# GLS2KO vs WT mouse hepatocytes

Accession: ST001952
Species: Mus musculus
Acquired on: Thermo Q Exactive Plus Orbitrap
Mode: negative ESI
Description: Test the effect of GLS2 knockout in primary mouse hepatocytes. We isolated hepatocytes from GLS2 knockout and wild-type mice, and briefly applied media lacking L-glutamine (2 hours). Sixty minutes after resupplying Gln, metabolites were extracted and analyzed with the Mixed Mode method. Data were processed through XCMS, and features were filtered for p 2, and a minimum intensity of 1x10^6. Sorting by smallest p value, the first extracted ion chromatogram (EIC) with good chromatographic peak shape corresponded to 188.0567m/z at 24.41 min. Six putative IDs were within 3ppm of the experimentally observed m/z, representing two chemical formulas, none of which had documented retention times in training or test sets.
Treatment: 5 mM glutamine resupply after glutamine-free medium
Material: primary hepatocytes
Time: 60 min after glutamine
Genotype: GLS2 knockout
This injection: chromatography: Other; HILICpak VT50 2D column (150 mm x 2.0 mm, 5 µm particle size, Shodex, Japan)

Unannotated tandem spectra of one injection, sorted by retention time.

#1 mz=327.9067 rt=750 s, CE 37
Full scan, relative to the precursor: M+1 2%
126.905(100)

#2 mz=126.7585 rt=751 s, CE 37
126.905(100) 127.049(1)

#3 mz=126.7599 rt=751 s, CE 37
126.905(100) 127.050(1)

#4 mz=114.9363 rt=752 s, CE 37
65.546(2) 69.592(2) 72.644(3) 100.518(2) 114.936(100)

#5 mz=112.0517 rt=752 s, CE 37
55.400(10) 67.287(10) 69.559(10) 72.548(10) 72.552(10)
83.656(9) 88.691(10) 97.774(11) 97.941(11) 112.052(100)

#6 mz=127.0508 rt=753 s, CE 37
126.905(100) 127.048(1)

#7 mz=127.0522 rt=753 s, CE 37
126.905(100)

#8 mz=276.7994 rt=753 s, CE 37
126.905(100) 276.800(81)

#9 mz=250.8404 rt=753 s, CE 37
100.946(100) 126.905(13) 250.841(13)

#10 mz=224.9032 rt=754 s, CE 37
126.905(100)

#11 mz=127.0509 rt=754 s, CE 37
126.905(100) 127.047(1)

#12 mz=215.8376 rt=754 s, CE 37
50.441(2) 51.650(2) 56.965(2) 57.283(2) 61.762(2)
64.877(2) 72.235(3) 72.239(2) 78.582(2) 80.272(2)
126.905(50) 148.589(2) 215.838(100)

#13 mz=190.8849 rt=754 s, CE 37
52.156(3) 55.343(4) 65.444(3) 152.577(3) 174.890(23)
190.885(100)

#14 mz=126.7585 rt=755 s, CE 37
126.905(100)

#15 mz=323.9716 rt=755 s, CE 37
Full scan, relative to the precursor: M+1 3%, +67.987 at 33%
102.056(5) 126.905(100) 251.951(8)

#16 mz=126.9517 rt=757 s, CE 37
126.905(100) 127.049(1)

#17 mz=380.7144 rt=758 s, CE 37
126.905(100) 380.715(14)

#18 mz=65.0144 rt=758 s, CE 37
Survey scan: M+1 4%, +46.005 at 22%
64.007(5) 64.960(1) 65.014(100) 65.068(1)

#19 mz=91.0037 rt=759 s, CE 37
58.614(78) 63.984(71) 70.270(64) 72.813(100) 74.695(63)
78.533(69) 81.659(68)

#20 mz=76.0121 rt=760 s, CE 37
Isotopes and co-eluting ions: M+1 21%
65.077(9) 68.030(10) 72.629(10) 73.997(16) 76.012(100)

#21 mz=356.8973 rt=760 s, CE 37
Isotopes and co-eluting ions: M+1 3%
71.923(6) 126.905(100)

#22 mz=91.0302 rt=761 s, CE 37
50.003(8) 55.358(6) 72.552(13) 91.030(100)

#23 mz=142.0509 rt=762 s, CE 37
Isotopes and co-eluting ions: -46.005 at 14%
55.377(84) 59.483(65) 71.930(78) 73.789(69) 79.551(100)
86.760(77) 106.702(91) 116.086(74) 131.738(83)

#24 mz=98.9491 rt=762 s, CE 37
82.954(5) 98.949(100)

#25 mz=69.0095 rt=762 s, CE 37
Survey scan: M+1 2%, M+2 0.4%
52.344(2) 60.764(3) 69.009(100)

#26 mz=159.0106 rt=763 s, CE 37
73.041(100)

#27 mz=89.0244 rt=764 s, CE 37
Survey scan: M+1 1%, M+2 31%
57.670(8) 89.025(100)

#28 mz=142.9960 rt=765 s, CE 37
54.421(11) 72.775(9) 75.009(100) 116.026(9)

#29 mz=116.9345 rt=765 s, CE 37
54.019(4) 73.029(47) 90.010(17) 116.935(100)

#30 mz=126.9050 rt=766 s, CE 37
126.905(100)
